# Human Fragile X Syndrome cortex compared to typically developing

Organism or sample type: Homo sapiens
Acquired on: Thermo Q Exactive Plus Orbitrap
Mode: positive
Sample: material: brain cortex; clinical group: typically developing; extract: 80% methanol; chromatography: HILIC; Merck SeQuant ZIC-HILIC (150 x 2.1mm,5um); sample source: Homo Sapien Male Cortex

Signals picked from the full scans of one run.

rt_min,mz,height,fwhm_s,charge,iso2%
1.46,501.285,2.0e5,15,-,-
1.46,499.269,1.7e5,19,-,-
1.46,518.311,1.5e5,10,1,-
1.46,517.279,1.3e5,16,-,-
1.46,806.570,1.1e5,13,1,-
1.46,818.589,1.1e5,13,-,-
1.46,149.045,8.4e4,7,-,-
1.46,445.120,7.7e4,7,-,-
1.46,750.542,7.5e4,13,-,-
1.46,337.201,6.1e4,13,-,-
1.48,732.555,2.7e5,13,1,-
1.48,692.919,1.6e5,12,2,-
1.48,778.572,5.8e4,15,-,-
1.48,834.600,5.0e4,6,-,-
1.51,736.927,3.3e5,9,2,-
1.51,706.537,1.6e5,13,1,-
1.51,758.569,1.5e5,13,1,-
1.51,264.268,1.3e5,23,-,-
1.51,706.934,1.3e5,13,2,-
1.51,752.558,1.0e5,19,-,-
1.51,701.557,7.2e4,9,-,-
1.51,557.287,6.5e4,14,-,-
1.53,703.574,7.6e5,17,1,12
1.53,734.569,7.0e5,25,1,10
1.53,773.945,5.7e5,12,2,-
1.53,787.961,5.2e5,12,2,-
1.53,728.603,3.9e5,22,-,-
1.53,729.590,2.9e5,15,1,-
1.53,710.592,2.3e5,22,1,-
1.53,890.656,2.1e5,10,1,-
1.53,750.942,1.8e5,7,2,-
1.53,786.600,1.5e5,15,1,-
1.53,699.245,1.4e5,14,-,-
1.53,493.292,1.3e5,20,1,-
1.53,810.600,1.2e5,20,1,-
1.53,764.939,1.2e5,7,2,-
1.53,363.289,1.1e5,22,-,-
1.53,745.251,1.1e5,16,-,-
1.53,768.553,9.9e4,15,1,-
1.53,819.287,9.1e4,16,-,-
1.53,675.543,8.8e4,15,-,-
1.53,872.645,8.6e4,14,1,-
1.53,84.509,8.2e4,13,-,-
1.53,981.339,8.0e4,10,-,-
1.53,794.564,5.7e4,9,-,-
1.53,746.568,5.6e4,10,-,-
1.53,513.248,5.2e4,10,-,-
1.53,702.540,4.6e4,9,-,-
1.56,204.087,5.5e5,29,-,-
1.56,548.540,4.9e5,22,1,-
1.56,566.551,2.5e5,22,1,-
1.56,788.616,2.3e5,25,1,-
1.56,838.466,1.9e5,9,1,-
1.56,632.401,1.9e5,19,1,-
1.56,954.513,1.1e5,10,2,-
1.56,778.955,1.0e5,10,2,-
1.56,940.498,8.6e4,7,2,-
1.56,81.289,8.4e4,20,-,-
1.56,685.203,7.6e4,13,1,-
1.56,780.589,6.7e4,14,-,-
1.58,852.482,3.0e5,6,2,-
1.58,536.165,2.1e5,14,1,32
1.58,385.273,2.0e5,25,-,-
1.58,338.341,1.6e5,27,-,-
1.58,728.559,1.1e5,14,-,-
1.58,334.113,9.5e4,12,-,-
1.58,401.283,8.7e4,22,-,-
1.58,467.277,8.6e4,17,-,-
1.58,753.561,6.4e4,13,-,-
1.58,508.376,5.7e4,7,-,-
1.58,358.277,5.2e4,13,-,-
1.58,393.286,5.1e4,12,-,-
1.61,339.289,7.7e5,26,1,-
1.61,610.184,2.7e5,22,1,36
1.61,344.262,2.2e5,20,1,-
1.61,360.256,1.8e5,19,-,-
1.61,511.303,1.6e5,22,-,-
1.61,344.279,1.3e5,19,-,-
1.61,918.687,1.2e5,37,1,-
1.61,574.313,9.1e4,23,-,-
1.61,530.324,6.9e4,10,-,-
1.61,370.295,5.6e4,10,-,-
1.61,758.220,4.3e4,10,-,-
1.63,73.026,4.7e5,9,-,-
1.63,454.155,3.3e5,13,-,-
1.63,756.634,3.1e5,25,1,20
1.63,602.338,2.2e5,27,-,-
1.63,738.624,2.1e5,24,1,-
1.63,592.324,1.2e5,20,-,-
1.63,73.137,1.2e5,9,-,-
1.63,73.025,1.1e5,9,-,-
1.63,565.314,8.7e4,13,-,-
1.63,288.199,8.5e4,9,-,-
1.63,314.277,8.3e4,19,-,-
1.63,196.060,7.5e4,12,-,-
1.63,578.578,6.2e4,7,-,-
1.65,305.159,4.2e5,11,1,-
1.65,684.202,1.1e5,20,-,-
1.65,337.273,1.1e5,23,-,-
1.65,292.300,7.1e4,17,-,-
1.65,546.283,6.8e4,7,-,-
1.65,610.335,5.6e4,14,-,-
1.68,286.238,2.1e5,16,-,-
1.68,502.292,1.6e5,27,-,-
1.68,126.055,1.6e5,43,-,-
1.68,311.258,1.1e5,16,-,-
1.68,231.086,8.2e4,6,-,-
1.68,214.071,7.4e4,10,-,-
1.68,276.097,7.2e4,9,-,-
1.68,508.303,4.9e4,10,-,-
1.70,570.283,8.2e5,24,1,-
1.70,482.324,7.9e5,29,1,-
1.70,341.305,4.7e5,29,1,-
1.70,186.076,4.6e5,22,-,-
1.70,313.273,3.6e5,26,-,-
1.70,621.303,1.3e5,24,-,-
1.70,179.034,1.0e5,12,-,-
1.70,282.279,9.1e4,24,-,-
1.70,167.034,8.8e4,14,-,-
1.70,253.216,8.4e4,20,-,-
1.70,860.314,7.3e4,6,-,-
1.70,230.248,6.9e4,9,-,-
1.70,508.340,5.7e4,13,-,-
1.73,601.335,7.0e5,30,-,-
1.73,454.292,6.3e5,26,1,-
1.73,480.308,5.2e5,24,1,-
1.73,485.333,3.6e5,20,1,-
1.73,361.273,3.5e5,26,1,-
1.73,466.329,3.1e5,27,1,-
1.73,464.313,2.5e5,24,-,-
1.73,438.298,2.3e5,27,-,-
1.73,266.139,1.7e5,26,-,-
1.73,924.502,1.6e5,29,2,-
1.73,400.280,1.5e5,13,-,-
1.73,581.308,1.5e5,24,-,-
1.73,297.242,1.2e5,11,-,-
1.73,320.131,1.1e5,10,-,-
1.73,279.232,1.1e5,14,-,-
1.73,295.227,1.0e5,24,-,-
1.73,236.113,1.0e5,7,-,-
1.73,599.319,9.9e4,10,-,-
1.73,568.340,9.4e4,22,-,-
1.73,103.723,9.4e4,11,-,-
1.73,168.066,7.3e4,17,-,-
1.75,544.340,2.5e5,29,-,-
1.75,267.195,1.4e5,14,-,-
1.75,260.168,1.3e5,9,-,-
1.75,910.487,1.1e5,7,2,-
1.75,603.293,1.0e5,17,-,-
1.75,103.778,9.9e4,10,-,-
1.75,303.173,9.4e4,7,-,-
1.75,265.180,9.4e4,17,-,-
1.75,376.233,9.1e4,10,-,-
1.75,159.065,9.0e4,11,-,-
1.75,440.313,8.8e4,13,-,-
1.75,596.597,8.6e4,14,-,-
1.77,338.142,6.3e5,11,1,-
1.77,184.073,5.2e5,33,-,-
1.77,290.142,3.4e5,10,-,-
1.77,207.123,1.8e5,17,-,-
1.77,233.190,1.3e5,20,-,-
1.77,510.356,1.1e5,26,-,-
1.77,537.366,1.1e5,14,-,-
1.77,386.253,9.9e4,9,-,-
1.77,499.348,9.0e4,19,-,-
1.77,251.200,8.4e4,11,-,-
1.77,279.195,8.3e4,7,-,-
1.77,272.258,7.8e4,16,-,-
1.77,367.175,6.5e4,19,-,-
1.80,523.359,8.3e5,30,-,-
1.80,160.043,4.7e5,14,-,-
1.80,320.206,4.4e5,14,-,-
1.80,331.205,4.0e5,11,1,35
1.80,303.144,3.7e5,10,-,-
1.80,292.202,3.2e5,16,-,-
1.80,555.293,3.2e5,24,-,-
1.80,759.636,2.8e5,30,1,-
1.80,232.137,2.2e5,9,-,-
1.80,359.135,2.0e5,13,-,-
1.80,269.211,1.8e5,22,-,-
1.80,114.128,1.8e5,16,-,-
1.80,563.228,1.4e5,13,-,-
1.80,380.228,1.4e5,14,-,-
1.80,115.050,1.2e5,13,-,-
1.80,335.185,1.2e5,22,-,-
1.80,295.190,1.1e5,14,-,-
1.80,480.345,1.1e5,19,-,-
1.80,302.196,9.6e4,11,-,-
1.80,285.133,8.8e4,7,-,-
1.80,341.196,8.3e4,7,-,-
1.82,191.143,8.6e5,17,1,-
1.82,494.324,5.6e5,22,-,-
1.82,274.165,4.3e5,13,-,-
1.82,149.096,3.5e5,24,-,-
1.82,151.148,3.4e5,11,-,-
1.82,271.154,3.4e5,23,-,-
1.82,167.070,3.3e5,17,-,-
1.82,237.148,3.1e5,19,-,-
1.82,260.131,2.9e5,11,-,-
1.82,218.121,2.8e5,10,-,-
1.82,334.186,2.3e5,13,-,-
1.82,221.117,1.9e5,24,-,-
1.82,288.180,1.9e5,14,-,-
1.82,147.117,1.8e5,22,-,-
1.82,351.180,1.7e5,22,-,-
1.82,269.174,1.7e5,19,-,-
1.82,573.303,1.7e5,26,-,-
1.82,317.211,1.7e5,22,-,-
1.82,253.180,1.6e5,13,-,-
1.82,246.116,1.5e5,14,-,-
1.82,83.086,1.4e5,14,-,-
1.82,219.174,1.4e5,20,-,-
1.82,392.228,1.1e5,14,-,-
1.82,237.185,1.0e5,10,-,-
1.82,132.045,1.0e5,9,-,-
1.82,315.180,1.0e5,13,-,-
1.82,813.684,1.0e5,29,-,-
1.82,262.147,9.5e4,12,-,-
1.82,140.011,7.6e4,6,-,-
1.82,386.276,6.4e4,22,-,-
1.85,272.131,4.8e5,10,1,-
1.85,99.081,4.2e5,17,-,-
1.85,258.116,3.7e5,13,-,-
1.85,335.221,2.6e5,19,-,-
1.85,316.103,2.3e5,19,-,-
1.85,318.191,2.0e5,16,-,-
1.85,197.154,1.9e5,14,-,-
1.85,221.154,1.8e5,19,-,-
1.85,351.216,1.7e5,20,-,-
1.85,298.147,1.4e5,16,-,-
1.85,340.196,1.3e5,6,-,-
1.85,301.165,1.3e5,23,-,-
1.85,334.113,1.3e5,16,-,-
1.85,235.169,1.1e5,14,-,-
1.85,311.185,1.1e5,19,-,-
1.85,352.196,1.0e5,13,-,-
1.85,408.162,1.0e5,6,-,-
1.85,203.107,9.6e4,14,-,-
1.85,496.302,9.2e4,22,-,-
1.87,195.102,5.6e5,19,-,-
1.87,125.096,4.6e5,19,-,-
1.87,127.076,4.4e5,17,-,-
1.87,123.117,3.4e5,20,-,-
1.87,205.122,3.1e5,16,-,-
1.87,133.101,3.0e5,22,-,-
1.87,225.148,2.9e5,19,-,-
1.87,235.133,2.7e5,22,-,-
1.87,185.117,2.3e5,23,-,-
1.87,149.133,2.1e5,17,-,-
1.87,111.044,2.1e5,26,-,-
1.87,257.138,2.1e5,14,-,-
1.87,161.132,1.9e5,13,-,-
1.87,482.360,1.9e5,26,-,-
1.87,232.100,1.9e5,10,-,-
1.87,322.186,1.8e5,16,-,-
1.87,239.164,1.7e5,20,-,-
1.87,203.143,1.7e5,17,-,-
1.87,217.107,1.7e5,12,-,-
1.87,167.143,1.6e5,13,-,-
1.87,205.159,1.5e5,20,-,-
1.87,285.170,1.5e5,22,-,-
1.87,193.159,1.2e5,11,-,-
1.87,301.216,1.2e5,20,-,-
1.87,317.189,1.2e5,6,-,-
1.87,319.226,1.1e5,14,-,-
1.87,290.196,1.1e5,11,-,-
1.87,143.107,1.1e5,16,-,-
1.87,185.081,1.0e5,24,-,-
1.87,281.175,9.5e4,17,-,-
1.87,348.238,7.6e4,7,-,-
1.89,113.060,8.6e5,16,-,-
1.89,179.107,8.3e5,16,1,-
1.89,137.096,8.3e5,14,1,-
1.89,109.101,7.9e5,16,-,-
1.89,125.060,6.4e5,14,-,-
1.89,91.055,6.4e5,63,-,-
1.89,119.086,6.3e5,151,-,-
1.89,336.201,6.3e5,14,1,-
1.89,468.308,6.0e5,20,1,-
1.89,153.091,5.7e5,19,-,-
1.89,139.112,5.3e5,19,-,-
1.89,292.175,5.0e5,10,-,-
1.89,201.127,4.8e5,16,-,-
1.89,193.122,4.3e5,22,-,-
1.89,151.112,3.3e5,19,-,-
1.89,105.070,3.0e5,22,-,-
1.89,260.149,3.0e5,11,-,-
1.89,306.191,2.8e5,13,-,-
1.89,281.196,2.6e5,10,-,-
1.89,95.050,2.6e5,20,-,-
1.89,175.112,2.5e5,19,-,-
1.89,85.065,2.4e5,22,-,-
1.89,209.154,2.4e5,17,-,-
1.89,165.127,2.0e5,17,-,-
1.89,225.112,1.8e5,20,-,-
1.89,223.169,1.8e5,19,-,-
1.89,251.185,1.6e5,10,-,-
1.89,276.180,1.6e5,10,-,-
1.89,269.138,1.5e5,23,-,-
1.89,121.065,1.5e5,24,-,-
1.89,122.027,1.4e5,30,-,-
1.89,316.158,1.4e5,22,-,-
1.89,398.238,1.3e5,10,-,-
1.89,559.564,1.3e5,16,-,-
1.89,364.233,1.2e5,14,-,-
1.89,199.133,1.2e5,14,-,-
1.89,153.127,1.2e5,20,-,-
1.89,243.159,1.2e5,10,-,-
1.89,189.127,1.2e5,17,-,-
1.89,189.112,1.1e5,19,-,-
1.89,371.326,1.0e5,13,-,-
1.89,272.149,9.2e4,9,-,-
1.92,141.091,9.0e5,14,-,-
1.92,227.128,8.3e5,13,1,-
1.92,476.306,8.0e5,11,1,-
1.92,165.091,7.4e5,16,-,-
1.92,139.075,7.1e5,16,-,-
1.92,131.070,6.8e5,11,-,-
1.92,155.107,6.5e5,14,-,-
1.92,211.133,5.9e5,16,1,-
1.92,324.201,5.0e5,11,-,-
1.92,215.128,4.7e5,10,-,-
1.92,177.127,4.3e5,17,-,-
1.92,246.170,4.2e5,10,-,-
1.92,171.102,4.1e5,16,-,-
1.92,107.086,3.6e5,20,-,-
1.92,262.165,3.6e5,16,-,-
1.92,544.119,3.5e5,10,-,-
1.92,229.143,3.4e5,14,-,-
1.92,289.164,3.3e5,11,-,-
1.92,619.345,3.2e5,10,1,-
1.92,261.127,3.2e5,9,-,-
1.92,161.096,3.2e5,16,-,-
1.92,81.070,2.9e5,19,-,-
1.92,223.133,2.9e5,16,-,-
1.92,288.253,2.9e5,17,-,-
1.92,93.070,2.8e5,20,-,-
1.92,294.191,2.7e5,11,-,-
1.92,157.086,2.7e5,13,-,-
1.92,520.335,2.7e5,20,-,-
1.92,169.122,2.7e5,14,-,-
1.92,219.138,2.6e5,19,-,-
1.92,338.217,2.4e5,12,-,-
1.92,241.143,2.3e5,17,-,-
1.92,135.117,2.3e5,20,-,-
1.92,283.154,2.3e5,23,-,-
1.92,183.138,2.2e5,13,-,-
1.92,103.956,2.1e5,12,-,-
1.92,253.143,2.1e5,20,-,-
1.92,129.091,2.0e5,12,-,-
1.92,217.122,1.9e5,19,-,-
1.92,149.060,1.9e5,14,-,-
1.92,213.148,1.8e5,16,-,-
1.92,311.206,1.8e5,10,-,-
1.92,207.102,1.8e5,17,-,-
1.92,231.123,1.7e5,9,-,-
1.92,179.143,1.7e5,17,-,-
1.92,947.524,1.7e5,27,2,-
1.92,237.170,1.7e5,7,-,-
1.92,304.176,1.6e5,14,-,-
1.92,248.149,1.5e5,13,-,-
1.92,159.117,1.5e5,20,-,-
1.92,177.091,1.4e5,22,-,-
1.92,232.064,1.3e5,6,-,-
1.92,297.169,1.2e5,10,-,-
1.92,316.265,1.2e5,9,-,-
1.92,155.070,1.2e5,20,-,-
1.92,394.243,1.1e5,14,-,-
1.92,348.202,1.1e5,14,-,-
1.92,244.227,1.0e5,19,-,-
1.92,79.055,1.0e5,12,-,-
1.92,205.086,1.0e5,9,-,-
1.92,86.006,9.3e4,27,-,-
1.92,231.138,8.4e4,14,-,-
1.94,109.065,7.3e5,17,-,-
1.94,278.160,7.1e5,11,-,-
1.94,118.065,6.6e5,19,-,-
1.94,181.122,5.6e5,13,-,-
1.94,303.173,4.0e5,9,-,-
1.94,197.117,3.3e5,17,-,-
1.94,372.201,2.9e5,9,-,-
1.94,352.233,2.9e5,10,-,-
1.94,313.155,2.7e5,10,-,-
1.94,595.349,2.5e5,13,1,-
1.94,243.123,2.5e5,13,-,-
1.94,147.080,2.4e5,29,-,-
1.94,143.070,2.3e5,10,-,-
1.94,201.112,2.3e5,16,-,-
1.94,207.138,2.3e5,22,-,-
1.94,239.128,2.1e5,20,-,-
1.94,181.086,2.1e5,23,-,-
1.94,314.217,1.9e5,6,-,-
1.94,187.096,1.8e5,16,-,-
1.94,213.112,1.8e5,23,-,-
1.94,346.067,1.8e5,6,-,-
1.94,409.183,1.7e5,7,-,-
1.94,382.243,1.7e5,16,-,-
1.94,495.327,1.7e5,19,-,-
1.94,265.143,1.6e5,22,-,-
1.94,328.233,1.6e5,10,-,-
